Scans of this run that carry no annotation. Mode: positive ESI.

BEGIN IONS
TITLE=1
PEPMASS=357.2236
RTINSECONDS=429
357.2229 100
177.0930 13
167.0855 8
327.0905 7
341.0990 7
317.1869 7
180.0636 6
341.2914 6
355.3259 5
203.0907 5
231.1614 5
277.1488 5
355.2386 5
129.0627 5
304.8313 5
355.1912 5
123.1037 5
149.0940 5
340.2614 5
125.0638 4
171.0744 4
265.2488 4
END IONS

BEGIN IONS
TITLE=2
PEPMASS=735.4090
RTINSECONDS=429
207.0976 100
177.0865 81
359.2035 71
283.1502 67
703.3841 22
360.2073 15
377.2188 10
704.3916 10
329.1935 8
301.1641 8
253.1385 8
208.0984 7
389.2093 6
673.3892 6
407.2222 5
284.1559 5
178.0934 5
87.0425 4
673.3442 3
423.2202 3
521.2742 3
705.3802 3
END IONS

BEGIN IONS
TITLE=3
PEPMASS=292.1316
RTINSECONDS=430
133.0645 100
292.1334 70
142.0608 17
160.0760 14
151.0954 12
115.0526 11
238.1426 10
189.0885 10
95.0869 9
217.0963 9
275.2047 9
143.0650 8
150.0830 8
99.0781 8
173.1293 7
257.1767 7
119.0583 7
225.0850 7
277.1365 7
155.0849 7
185.1559 7
215.1787 7
END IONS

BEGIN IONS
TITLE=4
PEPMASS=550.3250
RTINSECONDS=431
470.3678 100
475.3207 30
133.0854 20
471.3720 20
89.0569 15
453.3423 13
177.1138 9
454.3418 5
472.3751 5
177.0864 4
359.1984 4
548.4196 4
351.1707 4
239.1504 3
203.0569 3
295.1263 3
199.1715 3
283.0902 3
385.1681 3
435.2253 3
253.1178 3
91.0733 2
END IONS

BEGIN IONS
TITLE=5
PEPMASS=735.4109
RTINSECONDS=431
207.0981 100
177.0871 86
283.1501 85
359.2026 84
703.3838 31
704.3817 12
284.1567 11
178.0873 11
360.2069 10
208.1022 9
377.2153 8
329.1925 8
389.2119 8
253.1394 7
673.3691 4
437.1862 4
597.3164 4
301.1594 4
378.2182 3
179.0889 3
239.1231 3
674.3812 3
END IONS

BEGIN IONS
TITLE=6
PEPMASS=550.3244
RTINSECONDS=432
470.3693 100
475.3243 52
453.3434 33
133.0831 27
471.3710 23
89.0594 16
454.3437 7
327.2059 6
260.2278 5
134.0845 5
195.0988 5
547.3493 5
293.1120 5
178.0769 5
165.0905 4
456.1909 4
85.0997 4
185.1527 4
283.0934 4
207.0963 4
472.3790 4
259.2157 4
END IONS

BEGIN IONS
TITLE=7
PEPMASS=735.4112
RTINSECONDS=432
207.0979 100
177.0874 98
359.2033 89
283.1497 86
703.3822 42
377.2119 20
360.2063 19
704.3926 13
284.1531 11
253.1371 10
673.3625 10
208.1002 9
329.1917 7
301.1675 6
389.2092 5
178.0901 5
313.1587 5
705.3753 4
430.1493 3
119.0836 3
163.0779 3
330.1987 3
END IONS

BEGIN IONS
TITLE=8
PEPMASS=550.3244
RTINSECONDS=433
470.3704 100
475.3231 38
471.3692 34
453.3417 27
133.0845 12
89.0584 8
293.1123 7
171.1703 5
177.1102 5
472.3763 5
321.6786 5
327.2029 4
153.0903 4
173.1361 4
367.1407 4
441.2085 4
533.3378 4
127.1451 3
470.4622 3
548.3085 3
221.1375 3
303.1101 3
END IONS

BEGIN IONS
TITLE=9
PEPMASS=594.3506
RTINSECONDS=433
514.3932 100
515.3974 28
519.3507 16
497.3704 14
293.1114 6
89.0581 6
317.1785 5
133.0826 4
516.4053 4
127.1470 4
498.3792 4
177.1107 3
299.1640 2
117.0909 2
371.2253 2
321.1052 2
300.1648 2
215.1988 2
520.3463 1
85.0984 1
337.1244 1
499.3761 1
END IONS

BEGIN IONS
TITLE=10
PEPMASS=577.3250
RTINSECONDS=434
497.3683 100
498.3667 23
89.0574 17
177.1115 13
85.0987 11
371.2248 11
215.1952 10
133.0842 10
372.2367 7
499.3747 6
171.1832 6
259.2102 5
307.1290 5
265.1622 5
575.3292 4
457.2910 4
530.2123 4
177.0843 4
139.0789 4
178.1426 4
182.1250 4
309.1903 4
END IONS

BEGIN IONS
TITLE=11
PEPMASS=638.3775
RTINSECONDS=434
558.4218 100
563.3781 37
559.4253 35
89.0577 16
343.1299 12
541.3898 11
542.3964 8
133.0820 8
177.1101 5
560.4323 5
321.1481 4
134.0869 4
171.1646 4
283.1427 4
325.1818 4
323.1621 3
185.0259 3
227.1232 3
177.0891 3
635.4355 2
416.2519 2
223.1466 2
END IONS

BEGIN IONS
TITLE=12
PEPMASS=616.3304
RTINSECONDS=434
519.3493 100
520.3552 27
177.0855 8
535.3206 5
321.1129 4
185.1524 4
283.1522 4
316.1875 4
583.2763 4
321.1479 3
521.3544 3
541.3973 3
207.0976 3
307.1281 3
533.3658 2
535.2592 2
540.0060 2
89.0573 2
163.0715 2
319.1718 2
322.1484 2
536.3452 2
END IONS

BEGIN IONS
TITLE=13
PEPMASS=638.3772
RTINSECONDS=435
558.4203 100
559.4222 24
563.3751 17
541.3936 9
89.0564 8
133.0846 7
560.4261 6
542.3940 5
177.1116 3
343.1902 2
325.1804 2
564.3778 2
321.1461 2
117.0891 1
330.2046 1
343.1281 1
322.1555 1
325.2569 1
END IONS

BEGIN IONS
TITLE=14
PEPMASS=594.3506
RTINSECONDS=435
514.3935 100
519.3488 21
497.3616 18
515.3994 15
133.0860 9
177.1099 7
317.1737 7
89.0574 6
516.4067 5
371.2213 5
592.3804 4
299.1683 4
498.3698 3
215.1981 3
207.0976 3
117.0859 2
591.2951 2
283.0919 2
519.3981 2
365.2463 2
472.2777 2
148.0900 2
END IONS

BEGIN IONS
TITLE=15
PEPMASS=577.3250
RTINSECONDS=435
497.3684 100
498.3717 19
89.0602 18
133.0849 14
177.1107 12
283.1826 10
460.2443 8
457.2031 8
257.0660 7
237.1462 7
497.4370 7
283.1436 7
177.0863 7
259.2201 7
120.0936 7
371.2248 7
217.1208 6
231.1688 6
259.0793 6
344.2126 6
171.1716 6
94.0621 6
END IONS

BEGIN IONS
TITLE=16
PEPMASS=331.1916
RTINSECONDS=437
331.1905 100
149.0580 68
271.1682 33
269.1864 25
313.1813 22
215.1041 19
269.1452 16
225.1626 16
133.0622 15
295.1704 15
213.1264 15
267.1840 13
315.1969 13
272.1717 12
183.1117 11
191.1083 11
157.0970 11
123.0395 9
133.0893 9
173.0941 9
227.1794 9
85.1013 8
END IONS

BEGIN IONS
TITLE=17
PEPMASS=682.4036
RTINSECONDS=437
602.4452 100
607.4024 35
603.4533 30
89.0584 15
585.4210 11
133.0836 11
679.4597 8
608.4061 7
335.1651 5
117.0901 5
353.1736 5
177.1078 4
604.4554 4
357.1443 3
459.2758 3
171.1706 3
336.1755 2
587.4299 2
259.2250 2
172.1792 2
354.1691 2
119.0832 2
END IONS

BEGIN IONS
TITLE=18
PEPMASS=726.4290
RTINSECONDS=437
646.4705 100
647.4764 51
651.4299 33
133.0842 11
89.0570 10
648.4802 9
652.4320 5
630.4603 5
629.4437 5
649.4864 4
221.1353 4
177.1128 3
171.1707 3
585.4273 2
175.0942 2
127.1503 2
723.3354 2
259.2324 2
703.3278 2
297.1168 2
721.3255 2
151.0642 2
END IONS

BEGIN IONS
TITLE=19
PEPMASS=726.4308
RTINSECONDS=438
646.4725 100
647.4785 36
651.4288 27
629.4505 8
648.4866 6
652.4302 5
89.0596 5
177.1122 4
133.0842 4
630.4445 3
215.1990 2
721.3318 1
721.3153 1
171.1723 1
648.5378 1
117.0870 1
127.1501 1
509.2700 1
647.5471 1
649.4919 1
85.0996 1
END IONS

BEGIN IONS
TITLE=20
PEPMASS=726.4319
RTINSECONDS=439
646.4745 100
647.4741 41
651.4280 32
133.0850 18
89.0570 18
648.4790 9
629.4503 9
177.1044 8
387.1499 5
178.1128 4
117.0880 4
128.1522 4
407.1776 3
127.1453 3
718.3503 3
721.3342 3
696.4955 3
221.1442 3
395.2668 3
449.0992 3
646.3625 3
275.1212 3
END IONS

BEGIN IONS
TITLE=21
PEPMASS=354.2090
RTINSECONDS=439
331.1917 100
313.1819 71
332.1917 20
314.1888 14
259.2184 9
333.2010 6
295.1779 5
313.2343 5
315.1845 5
349.1830 4
207.0951 4
313.6943 4
335.2747 4
244.2186 3
199.0396 3
182.0387 3
199.1068 3
208.0710 3
85.0970 3
105.0629 3
117.0683 3
155.1311 3
END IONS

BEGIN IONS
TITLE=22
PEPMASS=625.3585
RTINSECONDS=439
331.1926 100
313.1837 72
622.0264 26
295.1708 22
332.1953 14
314.1841 11
259.2168 9
333.1898 8
622.3864 8
623.0333 5
131.0819 5
623.3921 4
315.1830 3
207.0981 2
213.0595 2
296.1732 2
105.0681 2
539.9896 2
99.1138 2
117.0684 2
297.1777 2
188.1440 2
END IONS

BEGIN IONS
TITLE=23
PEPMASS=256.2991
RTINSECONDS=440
256.2991 100
151.1460 5
205.1927 4
121.1094 3
85.1024 2
149.1289 2
81.0665 2
197.1333 2
203.1770 2
216.2349 2
185.0970 2
141.0751 2
105.0343 2
167.1432 2
95.0832 1
83.0866 1
183.0978 1
133.0668 1
111.1152 1
124.9882 1
110.1020 1
184.0491 1
END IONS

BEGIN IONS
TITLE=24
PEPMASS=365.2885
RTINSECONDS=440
239.1451 100
89.0577 91
133.0845 81
343.1928 57
127.1463 52
171.1767 34
177.1131 33
325.1835 26
144.0843 23
173.1545 22
105.0273 19
363.2020 18
136.1054 17
217.1132 16
287.1625 16
206.0743 15
190.9477 15
351.1920 15
86.0537 14
261.1458 14
85.0989 14
273.1439 14
END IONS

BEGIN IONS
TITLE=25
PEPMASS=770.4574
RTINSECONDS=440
690.5001 100
691.5021 37
695.4573 31
89.0576 19
133.0839 12
177.1091 7
673.4691 6
696.4666 5
692.5112 4
357.2585 4
695.5181 4
721.2939 3
124.9871 2
131.0808 2
171.1752 2
117.0905 2
722.3140 2
85.1010 2
421.2244 2
708.3185 2
216.2015 2
516.7759 2
END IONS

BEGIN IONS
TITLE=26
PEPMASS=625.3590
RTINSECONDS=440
331.1931 100
313.1800 62
622.0270 35
332.1987 22
295.1751 17
314.1893 12
622.3891 10
623.0281 7
333.1835 6
239.1387 5
296.1760 5
315.1909 5
163.0712 4
623.3812 4
540.0038 4
185.0266 4
330.2108 3
478.0065 3
244.9207 3
207.0947 3
311.1234 3
159.0048 3
END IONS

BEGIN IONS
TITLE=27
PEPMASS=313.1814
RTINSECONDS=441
313.1789 100
85.0999 37
119.0851 33
195.0635 31
223.0630 30
167.0682 26
99.1139 24
253.1824 23
298.2139 23
145.0979 22
221.1093 21
269.1438 20
91.0506 18
295.2349 18
268.2578 17
269.1895 17
299.0578 17
141.0900 17
151.0260 17
163.1474 17
210.9880 17
178.0682 16
END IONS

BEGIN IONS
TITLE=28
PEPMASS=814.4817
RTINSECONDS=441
734.5251 100
739.4776 53
735.5306 31
133.0842 30
89.0570 16
736.5371 9
171.1708 7
717.5001 7
85.0984 7
177.1107 5
740.4868 4
177.0847 4
90.0610 4
87.0406 3
127.1424 3
391.1651 3
207.0982 3
283.1549 3
734.8135 3
500.3038 3
501.3347 2
175.0940 2
END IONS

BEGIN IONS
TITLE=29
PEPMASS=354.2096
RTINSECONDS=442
331.1926 100
313.1848 69
332.1985 15
314.1805 12
335.2778 11
105.0315 8
85.0999 8
210.1120 7
151.0937 7
229.0925 7
291.9569 7
166.1207 6
333.1859 6
349.2044 6
281.1020 5
91.0509 5
231.0868 5
149.0575 5
141.1319 5
161.0083 5
187.1261 5
115.0537 4
END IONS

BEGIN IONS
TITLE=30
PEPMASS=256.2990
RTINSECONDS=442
256.2993 100
105.0325 8
183.1731 7
151.1476 5
149.1301 4
76.0331 4
109.0986 4
167.0898 3
203.1861 3
197.1591 3
209.1292 2
85.1033 2
105.0677 2
111.1112 2
163.0335 2
87.0232 2
99.1136 2
165.1681 2
197.1302 2
137.0654 2
181.1121 2
201.0939 2
END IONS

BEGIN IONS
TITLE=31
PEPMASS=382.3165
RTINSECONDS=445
365.2894 100
89.0582 19
382.3170 18
133.0827 16
239.1507 14
366.2899 14
215.1970 4
380.2377 4
134.0849 3
321.2640 3
85.1032 2
260.1694 2
279.1511 2
159.1063 2
177.1072 2
367.2792 2
135.1120 2
117.0879 2
99.0761 2
124.0881 2
171.1116 2
208.1137 2
END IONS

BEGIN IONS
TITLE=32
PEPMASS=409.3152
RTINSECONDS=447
409.3178 100
133.0834 57
89.0583 48
283.1750 38
177.1101 33
215.2005 17
259.2271 14
85.0988 13
127.1440 12
185.1495 11
365.2852 9
221.1371 9
260.2305 7
195.1172 7
125.1297 5
134.0900 5
171.1777 5
90.0626 5
178.1158 4
387.1541 4
239.1453 4
405.1689 4
END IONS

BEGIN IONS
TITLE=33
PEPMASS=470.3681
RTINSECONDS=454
470.3684 100
453.3419 94
327.2011 31
133.0842 30
89.0581 25
454.3455 19
177.1108 12
328.2036 5
455.3459 4
259.2236 3
409.3141 3
283.1748 3
127.1456 3
85.1010 3
221.1351 3
468.3628 2
178.1154 2
467.3604 2
87.0424 2
239.1473 2
134.0874 2
215.1991 2
END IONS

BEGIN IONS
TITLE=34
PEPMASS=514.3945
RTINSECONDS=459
514.3947 100
497.3679 53
89.0580 17
133.0843 14
498.3715 11
177.1107 7
371.2254 4
85.0997 4
215.1999 4
171.1732 3
259.2262 3
499.3729 3
127.1464 2
221.1371 2
453.3417 1
117.0900 1
265.1633 1
87.0432 1
327.1985 1
134.0875 1
409.3122 1
90.0613 1
END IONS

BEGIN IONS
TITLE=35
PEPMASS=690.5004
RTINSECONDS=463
690.5004 100
89.0581 15
673.4738 14
133.0845 10
177.1108 5
674.4766 5
85.0993 3
117.0889 2
171.1744 2
215.1988 2
221.1379 1
87.0431 1
259.2274 1
127.1457 1
675.4800 1
629.4470 1
90.0606 1
134.0896 1
265.1649 1
547.3314 1
353.2153 1
131.0685 1
END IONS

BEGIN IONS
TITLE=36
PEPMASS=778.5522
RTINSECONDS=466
778.5522 100
89.0577 12
761.5252 9
133.0843 8
762.5286 4
177.1110 3
171.1732 2
85.0992 2
117.0898 2
215.1987 1
127.1453 1
87.0415 1
763.5338 1
259.2241 1
221.1363 1
131.0685 1
265.1625 1
END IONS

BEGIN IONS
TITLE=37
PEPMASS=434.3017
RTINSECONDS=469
89.0577 100
133.0841 78
177.1107 66
362.2205 59
221.1379 42
199.1234 41
362.7237 25
155.0981 25
243.1496 20
85.0996 18
171.1728 17
127.1461 16
265.1620 15
370.7376 15
215.2010 14
425.2902 13
434.3055 13
232.1280 13
166.0875 13
210.1144 12
80.0524 11
102.0639 10
END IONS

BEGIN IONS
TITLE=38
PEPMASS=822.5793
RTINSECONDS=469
822.5793 100
89.0579 23
133.0840 13
805.5460 11
177.1102 5
85.0998 4
819.5613 3
806.5617 3
131.0725 2
215.1978 2
117.0888 2
87.0417 1
127.1463 1
207.0992 1
221.1351 1
492.2858 1
491.3068 1
171.1687 1
488.3041 1
134.0863 1
259.2284 1
175.0953 1
END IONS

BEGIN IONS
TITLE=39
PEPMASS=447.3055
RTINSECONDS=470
445.3135 100
133.0842 76
177.1109 75
89.0582 72
155.0984 40
221.1378 37
199.1241 30
124.0785 15
102.0670 13
243.1512 12
80.0530 12
85.0992 11
384.2333 9
87.0427 8
265.1666 7
146.0928 6
168.1066 6
215.1998 6
384.7391 6
131.0664 6
444.7672 6
90.0595 5
END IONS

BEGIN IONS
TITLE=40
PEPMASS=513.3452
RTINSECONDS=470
133.0848 100
89.0579 95
177.1111 89
221.1369 45
511.3842 38
199.1246 37
155.0982 31
85.0998 20
243.1501 19
265.1638 18
102.0663 12
215.2002 12
511.3411 12
124.0787 12
510.8254 10
371.2260 10
146.0944 10
510.3059 10
87.0422 10
450.2748 9
171.1718 9
117.0899 8
END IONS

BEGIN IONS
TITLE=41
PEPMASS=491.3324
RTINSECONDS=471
489.3393 100
133.0846 72
177.1109 66
89.0583 55
221.1380 35
155.0979 22
243.1508 22
199.1232 19
171.1727 12
102.0662 12
124.0788 12
419.1793 10
265.1604 10
80.0537 9
480.3106 8
146.0926 8
85.1001 8
488.2905 6
90.0613 6
428.2632 6
488.8158 6
215.1998 5
END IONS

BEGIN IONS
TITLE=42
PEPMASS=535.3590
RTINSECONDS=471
533.3643 100
177.1109 52
133.0847 49
89.0582 45
221.1379 32
155.0995 22
199.1235 20
243.1510 16
265.1627 15
532.8497 14
127.1463 8
102.0662 8
215.1976 8
171.1741 8
80.0522 7
124.0794 7
87.0426 6
472.2830 6
85.0981 6
524.3309 5
532.3129 5
259.2262 5
END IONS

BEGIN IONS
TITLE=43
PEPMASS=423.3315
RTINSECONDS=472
423.3318 100
133.0847 59
89.0577 51
177.1108 43
283.1762 35
85.0987 18
221.1366 14
141.1614 12
229.2153 9
199.1252 9
273.2403 8
155.0998 7
185.1877 7
124.0789 6
134.0889 5
239.1439 5
102.0664 5
379.3028 4
265.1610 4
117.0888 4
284.1783 4
127.1458 4
END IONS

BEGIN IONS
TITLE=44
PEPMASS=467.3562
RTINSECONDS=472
467.3586 100
133.0840 64
177.1116 57
89.0576 50
327.1992 29
221.1371 27
85.0992 19
199.1230 14
229.2134 13
273.2404 12
141.1641 12
155.0976 9
102.0665 8
185.1893 7
395.2218 7
87.0420 6
265.1644 6
458.2944 6
453.3353 5
135.0992 5
328.2043 5
239.1460 4
END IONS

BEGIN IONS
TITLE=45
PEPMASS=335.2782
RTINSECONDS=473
335.2791 100
195.1214 69
89.0584 29
133.0849 27
177.1114 17
141.1629 9
85.1004 8
229.2164 5
185.1873 5
151.0967 5
196.1241 4
99.1166 4
107.0680 4
273.2355 2
83.0852 2
135.1012 2
90.0615 1
117.0891 1
333.1436 1
187.0719 1
333.1860 1
164.1126 1
END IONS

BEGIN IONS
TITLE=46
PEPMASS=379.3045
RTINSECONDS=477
379.3052 100
239.1476 64
133.0840 45
89.0581 38
177.1102 17
141.1638 12
85.0996 10
99.1154 6
229.2143 5
273.2442 5
221.1340 5
240.1513 5
185.1877 4
134.0871 3
335.2809 3
178.1111 3
107.0685 3
151.0936 2
195.1234 2
274.2410 2
141.1347 2
231.1462 2
END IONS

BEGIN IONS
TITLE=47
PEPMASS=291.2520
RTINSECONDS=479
151.0953 100
89.0581 59
291.2511 40
133.0837 32
85.0990 14
152.0979 9
107.0682 7
141.1604 5
99.1125 5
185.1902 3
134.0905 3
229.2117 2
289.2325 2
86.1082 2
91.0734 2
271.2379 2
83.0842 1
90.0616 1
100.1196 1
142.1666 1
END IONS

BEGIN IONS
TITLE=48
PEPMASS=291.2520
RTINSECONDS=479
151.0952 100
89.0577 72
291.2521 40
133.0844 33
85.0997 19
152.0988 7
141.1616 6
99.1159 6
107.0666 4
185.1871 4
90.0603 4
229.2142 3
134.0862 2
230.2179 2
86.1024 1
186.1916 1
END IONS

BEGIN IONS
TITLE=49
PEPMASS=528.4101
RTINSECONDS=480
528.4103 100
511.3829 45
133.0847 14
89.0576 12
512.3850 11
177.1103 7
85.0991 5
371.2267 4
273.2410 4
141.1609 3
229.2156 3
513.3884 3
525.3960 2
117.0893 2
185.1891 2
265.1642 2
99.1144 1
309.1927 1
83.0838 1
207.0950 1
230.2204 1
526.4016 1
END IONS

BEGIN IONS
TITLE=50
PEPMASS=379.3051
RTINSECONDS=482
239.1480 100
379.3054 60
89.0582 45
133.0846 43
177.1106 15
240.1522 13
85.0993 7
141.1626 5
151.0948 5
195.1217 4
273.2426 3
229.2143 3
134.0877 3
185.1879 3
221.1387 2
99.1162 2
90.0606 2
178.1147 2
335.2799 1
241.1547 1
107.0675 1
END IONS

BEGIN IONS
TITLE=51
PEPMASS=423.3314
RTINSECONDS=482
283.1743 100
423.3314 53
133.0843 49
89.0581 47
177.1109 22
284.1776 8
141.1624 7
239.1482 6
85.0995 5
195.1212 5
221.1367 4
273.2422 3
134.0884 2
90.0615 2
229.2148 2
285.1801 2
99.1145 2
265.1664 2
178.1148 1
185.1875 1
107.0693 1
379.3046 1
END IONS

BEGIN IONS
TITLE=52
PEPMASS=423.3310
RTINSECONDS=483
283.1740 100
423.3312 64
89.0583 57
133.0846 52
177.1112 27
85.0996 11
284.1775 10
141.1627 9
195.1216 5
221.1380 5
239.1478 5
229.2152 4
273.2406 4
134.0874 3
185.1883 3
99.1146 2
265.1634 2
178.1164 2
285.1775 2
87.0422 2
379.3041 2
151.0940 1
END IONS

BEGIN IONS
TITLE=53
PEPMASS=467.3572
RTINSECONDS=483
327.2007 100
467.3577 79
133.0844 70
89.0581 57
177.1113 32
141.1617 12
328.2042 10
221.1376 10
273.2412 9
85.0996 8
239.1467 6
283.1732 6
265.1649 4
178.1132 3
229.2148 3
134.0878 3
185.1886 3
90.0615 3
87.0426 2
309.1902 2
423.3295 2
99.1155 2
END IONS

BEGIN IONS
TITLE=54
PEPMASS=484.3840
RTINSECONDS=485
484.3848 100
467.3575 94
89.0581 25
133.0847 20
468.3616 18
177.1113 10
327.2015 9
85.0992 6
229.2153 4
273.2419 4
469.3643 3
185.1885 3
141.1627 2
221.1380 2
423.3323 2
99.1153 2
379.3042 1
117.0899 1
265.1628 1
328.2045 1
90.0622 1
283.1738 1
END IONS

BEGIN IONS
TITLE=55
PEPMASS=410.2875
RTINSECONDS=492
133.0845 100
89.0582 95
177.1110 81
155.0979 45
199.1243 29
221.1378 28
102.0660 21
85.1002 20
340.2095 18
124.0795 16
80.0527 13
146.0923 13
265.1628 7
243.1508 7
168.1056 5
340.7112 5
141.1625 5
229.2140 5
134.0880 5
407.7472 5
87.0426 4
111.0709 4
END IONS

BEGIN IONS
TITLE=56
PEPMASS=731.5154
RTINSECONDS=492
731.5150 100
133.0843 45
89.0580 40
177.1108 38
229.2153 22
273.2414 21
221.1369 16
265.1631 11
185.1886 9
309.1901 8
591.3587 8
117.0892 7
85.0997 7
141.1628 7
353.2155 6
161.1149 5
397.2440 4
175.0945 4
87.0424 4
274.2438 4
230.2186 4
178.1149 3
END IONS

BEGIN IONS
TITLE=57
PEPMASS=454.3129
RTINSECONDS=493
133.0844 100
89.0581 91
177.1110 91
155.0979 47
221.1372 41
199.1239 41
102.0658 18
124.0794 17
243.1501 17
85.0997 16
384.2360 16
146.0925 12
80.0527 12
265.1628 11
185.1890 10
168.1055 8
451.7740 8
229.2155 8
141.1616 8
87.0423 7
117.0893 6
99.1149 6
END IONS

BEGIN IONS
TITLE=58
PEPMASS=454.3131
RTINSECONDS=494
133.0845 100
177.1109 82
89.0580 78
155.0974 41
221.1372 36
199.1240 35
384.2328 17
124.0789 17
85.0989 17
102.0661 16
243.1512 16
146.0925 12
80.0531 10
265.1635 10
451.7736 8
437.3453 8
185.1884 7
168.1059 7
141.1618 7
229.2158 6
384.7383 6
87.0419 5
END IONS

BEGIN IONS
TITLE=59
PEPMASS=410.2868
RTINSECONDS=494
133.0839 100
177.1107 82
89.0578 78
155.0969 37
199.1235 30
221.1373 22
85.0993 20
124.0789 19
340.2085 18
393.3212 17
80.0531 15
146.0919 15
102.0664 12
243.1509 9
407.7464 8
265.1632 8
185.1887 7
87.0417 7
340.7122 7
141.1627 5
164.1038 5
229.2147 4
END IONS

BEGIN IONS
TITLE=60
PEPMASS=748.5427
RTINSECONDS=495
748.5424 100
89.0579 14
731.5189 12
133.0845 10
177.1111 6
732.5140 5
745.5310 5
85.1003 2
221.1352 2
117.0891 2
746.5296 2
287.2574 2
229.2193 1
99.1146 1
353.2152 1
309.1899 1
273.2367 1
591.3563 1
90.0614 1
87.0409 1
185.1891 1
243.2315 1
END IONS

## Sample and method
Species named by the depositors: Sediment community
MS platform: maXis
This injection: material: sediment extract; method: maXis; extract: ethyl acetate
Dataset: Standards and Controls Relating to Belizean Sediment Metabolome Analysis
